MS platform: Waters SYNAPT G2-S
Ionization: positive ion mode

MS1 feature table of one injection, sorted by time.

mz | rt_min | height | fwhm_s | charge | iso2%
137.107 | 0.73 | 1.8e2 | 6 | - | -
779.149 | 0.73 | 1.5e2 | 6 | - | -
233.079 | 0.73 | 1.4e2 | 6 | - | -
247.003 | 0.75 | 4.3e2 | 17 | - | -
213.114 | 0.75 | 4.0e2 | 12 | - | -
266.035 | 0.75 | 3.9e2 | 12 | - | -
284.046 | 0.75 | 3.5e2 | 5 | - | -
309.010 | 0.75 | 3.0e2 | 11 | - | -
213.111 | 0.75 | 2.9e2 | 7 | - | -
342.984 | 0.75 | 1.9e2 | 12 | - | -
305.156 | 0.75 | 1.7e2 | 7 | - | -
129.102 | 0.76 | 3.4e2 | 12 | - | -
257.968 | 0.76 | 3.2e2 | 12 | - | -
102.968 | 0.76 | 3.0e2 | 10 | - | -
214.954 | 0.76 | 2.9e2 | 12 | - | -
247.166 | 0.76 | 2.8e2 | 11 | - | -
182.999 | 0.76 | 2.6e2 | 16 | - | -
324.991 | 0.76 | 2.3e2 | 12 | - | -
161.980 | 0.76 | 2.3e2 | 4 | - | -
267.037 | 0.76 | 2.1e2 | 4 | - | -
144.102 | 0.76 | 1.7e2 | 53 | - | -
480.977 | 0.76 | 1.7e2 | 9 | - | -
322.210 | 0.76 | 1.6e2 | 6 | - | -
382.994 | 0.78 | 3.9e2 | 6 | - | -
301.019 | 0.78 | 2.4e2 | 29 | - | -
297.143 | 0.78 | 2.1e2 | 18 | - | -
157.134 | 0.78 | 2.0e2 | 11 | - | -
139.123 | 0.80 | 4.1e2 | 15 | - | -
398.974 | 0.80 | 3.9e2 | 11 | - | -
420.967 | 0.80 | 3.8e2 | 11 | - | -
404.990 | 0.80 | 3.4e2 | 17 | - | -
278.952 | 0.80 | 3.0e2 | 6 | - | -
102.010 | 0.80 | 2.6e2 | 9 | - | -
359.242 | 0.80 | 2.2e2 | 13 | - | -
158.996 | 0.80 | 2.0e2 | 12 | - | -
383.996 | 0.80 | 1.9e2 | 12 | - | -
188.176 | 0.81 | 3.0e2 | 7 | - | -
832.251 | 0.81 | 2.4e2 | 9 | - | -
194.117 | 0.81 | 2.2e2 | 7 | - | -
143.019 | 0.84 | 4.7e2 | 10 | - | -
